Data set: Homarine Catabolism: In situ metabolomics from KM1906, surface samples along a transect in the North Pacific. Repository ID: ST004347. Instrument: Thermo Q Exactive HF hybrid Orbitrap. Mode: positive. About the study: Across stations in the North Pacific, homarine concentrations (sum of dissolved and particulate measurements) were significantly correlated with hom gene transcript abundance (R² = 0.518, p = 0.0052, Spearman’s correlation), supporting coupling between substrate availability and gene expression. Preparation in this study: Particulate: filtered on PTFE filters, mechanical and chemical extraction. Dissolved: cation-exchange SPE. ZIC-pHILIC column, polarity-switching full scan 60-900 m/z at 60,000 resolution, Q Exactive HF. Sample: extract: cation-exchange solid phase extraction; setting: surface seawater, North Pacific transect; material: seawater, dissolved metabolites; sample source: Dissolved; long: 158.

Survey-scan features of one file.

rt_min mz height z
20.61 158.118 1.5e4 -
20.62 207.018 2.2e4 -
20.62 420.332 1.6e4 -
20.62 173.081 1.6e4 -
20.62 60.058 1.5e4 -
20.62 104.107 1.5e4 -
20.64 392.960 1.8e4 -
20.64 149.117 1.7e4 -
20.64 160.097 1.6e4 -
20.64 99.045 1.6e4 -
20.64 289.249 1.6e4 -
20.64 214.255 1.5e4 -
20.64 119.086 1.5e4 -
20.64 302.882 1.5e4 -
20.64 209.154 1.4e4 -
20.65 215.164 2.2e4 -
20.65 220.932 1.9e4 -
20.65 113.096 1.9e4 -
20.65 456.883 1.8e4 -
20.65 121.101 1.8e4 -
20.67 198.950 1.7e4 -
20.68 98.061 2.3e4 -
20.70 184.920 2.4e4 -
20.70 338.870 2.3e4 -
20.70 373.946 1.9e4 -
20.70 506.852 1.9e4 -
20.70 73.065 1.8e4 -
20.70 230.175 1.8e4 -
20.70 274.994 1.7e4 -
20.72 124.041 2.4e4 -
20.72 262.900 1.5e4 -
20.73 214.180 1.6e4 -
20.73 358.919 1.6e4 -
20.73 210.930 1.6e4 -
20.73 84.045 1.6e4 -
20.75 77.039 4.6e4 -
20.75 140.021 2.7e4 -
20.75 188.128 2.1e4 -
20.75 334.090 2.0e4 -
20.75 151.097 1.6e4 -
20.75 128.093 1.5e4 -
20.75 125.091 1.5e4 -
20.76 116.002 4.6e4 -
20.76 318.939 4.4e4 -
20.76 315.921 3.4e4 -
20.76 462.147 2.0e4 -
20.76 156.138 1.9e4 -
20.78 180.940 1.6e4 -
20.81 404.859 2.4e4 -
20.81 71.050 2.0e4 -
20.81 216.160 1.9e4 -
20.81 143.011 1.7e4 -
20.86 265.177 2.0e4 -
20.86 102.034 1.6e4 -
20.87 124.041 1.8e4 -
20.87 156.077 1.5e4 -
20.87 274.274 1.4e4 -
20.89 77.039 5.3e4 -
20.89 125.038 3.3e4 -
20.89 153.128 1.8e4 -
20.89 102.055 1.5e4 -
20.90 212.165 1.7e4 -
20.90 167.154 1.5e4 -
20.90 211.170 1.5e4 -
20.92 239.932 2.0e4 -
20.92 374.856 1.7e4 -
20.92 390.964 1.7e4 -
20.92 475.894 1.5e4 -
20.93 398.913 1.9e4 -
20.93 473.898 1.8e4 -
20.96 136.950 7.0e4 -
20.96 197.017 2.8e4 -
20.98 230.175 2.0e4 -
20.98 178.123 1.6e4 -
20.98 552.871 1.5e4 -
21.01 91.042 6.1e4 -
21.01 277.098 4.1e4 -
21.01 213.077 2.9e4 -
21.01 144.081 2.6e4 -
21.01 109.076 1.9e4 -
21.01 150.091 1.8e4 -
21.03 96.056 8.2e4 -
21.03 96.045 7.8e4 -
21.03 97.040 7.6e4 -
21.03 85.051 5.8e4 -
21.03 159.022 5.7e4 -
21.03 120.056 5.2e4 -
21.03 123.056 5.2e4 -
21.03 127.073 4.8e4 -
21.03 113.046 3.5e4 -
21.03 280.900 2.9e4 -
21.03 121.051 2.8e4 -
21.03 333.056 2.8e4 -
21.03 135.067 2.3e4 -
21.03 148.112 2.2e4 -
21.03 108.045 2.1e4 -
21.03 261.144 2.1e4 -
21.03 93.070 2.1e4 -
21.03 106.066 2.0e4 -
21.03 362.929 1.5e4 -
21.04 69.045 3.5e4 -
21.04 324.077 3.0e4 -
21.04 438.843 2.9e4 -
21.04 97.051 2.8e4 -
21.04 334.090 2.3e4 -
21.04 211.062 1.9e4 -
21.04 179.064 1.7e4 -
21.04 108.056 1.6e4 -
21.06 124.041 2.3e4 -
21.06 302.881 1.7e4 -
21.06 84.081 1.7e4 -
21.06 249.185 1.6e4 -
21.07 198.950 1.7e4 -
21.07 84.045 1.5e4 -
21.09 279.903 2.1e4 -
21.09 149.082 1.5e4 -
21.10 198.944 1.9e4 -
21.10 399.028 1.7e4 -
21.10 390.965 1.7e4 -
21.10 89.060 1.6e4 -
21.12 127.076 2.6e4 -
21.12 127.087 1.8e4 -
21.12 128.071 1.6e4 -
21.12 176.962 1.5e4 -
21.13 250.051 4.3e4 -
21.13 136.062 2.3e4 -
21.13 141.139 1.9e4 -
21.13 200.968 1.7e4 -
21.13 130.065 1.5e4 -
21.15 260.151 5.8e4 -
21.15 378.863 2.6e4 -
21.15 99.067 1.9e4 -
21.15 255.116 1.8e4 -
21.15 207.018 1.6e4 -
21.15 111.044 1.5e4 -
21.17 232.114 2.0e4 -
21.17 182.027 2.0e4 -
21.17 180.940 1.8e4 -
21.18 181.939 3.3e4 -
21.18 336.860 2.5e4 -
21.18 222.966 1.8e4 -
21.18 294.973 1.5e4 -
21.20 346.982 2.2e4 -
21.20 99.045 2.2e4 -
21.20 178.903 1.8e4 -
21.20 436.819 1.5e4 -
21.20 416.374 1.5e4 -
21.21 274.274 1.9e4 -
21.21 221.017 1.7e4 -
21.21 234.116 1.5e4 -
21.23 453.881 1.6e4 -
21.23 233.123 1.6e4 -
21.23 125.091 1.5e4 -
21.24 143.011 2.2e4 -
21.24 462.147 1.7e4 -
21.24 184.133 1.4e4 -
21.26 414.837 1.9e4 -
21.29 128.082 2.0e4 -
21.29 259.916 2.0e4 -
21.29 113.096 1.8e4 -
21.31 230.140 1.9e4 -
21.31 123.081 1.5e4 -
21.31 119.062 1.5e4 -
21.32 273.960 1.6e4 -
21.34 311.945 2.0e4 -
21.34 93.070 1.8e4 -
21.34 456.883 1.7e4 -
21.34 457.880 1.6e4 -
21.34 195.122 1.5e4 -
21.35 252.046 3.6e4 -
21.35 309.041 2.0e4 -
21.35 227.269 1.9e4 -
21.37 122.007 5.1e4 -
21.37 297.960 2.7e4 -
21.37 103.087 2.4e4 -
21.37 109.065 2.1e4 -
21.37 227.268 2.1e4 -
21.37 170.154 1.9e4 -
21.37 111.117 1.9e4 -
21.37 158.118 1.8e4 -
21.37 73.066 1.8e4 -
21.37 119.086 1.5e4 -
21.37 117.066 1.5e4 -
21.37 135.117 1.4e4 -
21.38 156.077 1.5e4 -
21.40 212.212 1.9e4 -
21.40 167.154 1.7e4 -
21.43 256.984 1.5e4 -
21.44 89.035 3.5e4 -
21.44 124.041 2.0e4 -
21.46 280.911 1.5e4 -
21.48 116.107 6.4e4 -
21.48 185.117 2.1e4 -
21.48 234.134 2.0e4 -
21.48 81.071 1.9e4 -
21.48 216.160 1.6e4 -
21.49 202.933 3.5e4 -
21.49 416.374 1.6e4 -
21.49 506.853 1.6e4 -
21.51 300.885 7.8e4 -
21.51 166.065 1.9e4 -
21.52 102.067 2.4e4 -
21.52 322.867 2.1e4 -
21.52 242.914 1.9e4 -
21.52 209.154 1.8e4 -
21.52 104.107 1.6e4 -
21.54 212.165 1.9e4 -
21.55 375.938 4.5e4 -
21.55 274.894 3.3e4 -
21.57 120.024 2.0e4 -
21.58 217.950 2.6e4 -
21.58 236.898 2.0e4 -
21.58 99.045 1.9e4 -
21.58 180.102 1.4e4 -
21.60 370.982 2.0e4 -
21.60 316.954 1.9e4 -
21.60 340.268 1.7e4 -
21.60 358.878 1.6e4 -
21.62 142.061 5.2e4 -
21.62 129.957 3.8e4 -
21.62 316.188 1.9e4 -
21.62 198.944 1.7e4 -
21.62 214.180 1.7e4 -
21.62 171.960 1.7e4 -
21.62 229.199 1.5e4 -
21.63 105.034 2.7e4 -
21.63 198.001 2.6e4 -
21.63 234.116 1.8e4 -
21.63 197.154 1.8e4 -
21.63 108.056 1.5e4 -
21.66 250.892 2.8e4 -
21.66 313.983 1.7e4 -
21.68 186.944 7.0e4 -
21.68 452.881 6.9e4 -
21.68 351.938 3.7e4 -
21.68 378.902 3.5e4 1
21.68 536.864 2.3e4 -
21.68 218.895 2.2e4 -
21.68 457.879 2.0e4 -
21.68 100.025 1.9e4 -
21.68 156.102 1.7e4 -
21.69 240.918 6.9e4 -
21.69 90.092 5.8e4 -
21.69 120.973 5.3e4 -
21.69 101.035 2.9e4 -
21.69 124.041 2.0e4 -
21.69 462.147 2.0e4 -
21.69 343.896 1.9e4 -
21.69 464.883 1.6e4 -
21.69 266.915 1.6e4 -
21.71 240.142 1.7e4 -
21.71 154.086 1.4e4 -
21.72 506.852 1.9e4 -
21.72 420.332 1.8e4 -
21.74 335.978 1.6e4 -
21.76 211.062 1.5e4 -
21.77 374.904 4.6e4 -
21.77 226.904 2.5e4 -
21.77 130.958 2.4e4 -
21.77 130.061 2.2e4 -
21.77 195.138 1.6e4 -
21.77 469.939 1.6e4 -
21.80 195.122 1.5e4 -
21.80 70.041 1.5e4 -
21.82 230.140 1.5e4 -
21.83 140.959 5.9e4 -
21.83 242.907 4.7e4 -
21.83 358.919 2.7e4 -
21.83 198.944 1.5e4 -
21.83 421.873 1.5e4 -
21.85 78.956 4.9e4 -
21.85 252.929 2.1e4 -
21.85 135.067 1.6e4 -
21.85 358.878 1.6e4 -
21.86 124.041 2.1e4 -
21.86 170.118 1.6e4 -
21.88 352.876 1.6e4 -
21.90 418.894 3.6e4 -
21.90 226.937 2.9e4 -
21.91 296.918 5.4e4 -
21.91 422.870 5.3e4 -
21.91 164.921 4.5e4 -
21.91 119.040 3.4e4 -
21.91 380.900 3.1e4 -
21.91 318.900 3.1e4 -
21.91 274.936 3.1e4 -
21.91 106.972 2.8e4 -
21.91 239.128 2.3e4 -
21.91 526.884 2.0e4 -
21.91 249.185 1.7e4 -
21.91 256.984 1.7e4 -
21.91 123.081 1.7e4 -
21.91 117.103 1.7e4 -
21.91 247.091 1.5e4 -
21.93 136.950 8.3e4 -
21.93 186.912 4.2e4 -
21.93 340.882 3.6e4 -
21.93 374.857 2.5e4 -
21.93 101.080 1.5e4 -
21.93 217.180 1.5e4 -
21.93 150.091 1.5e4 -
21.94 308.886 3.4e4 -
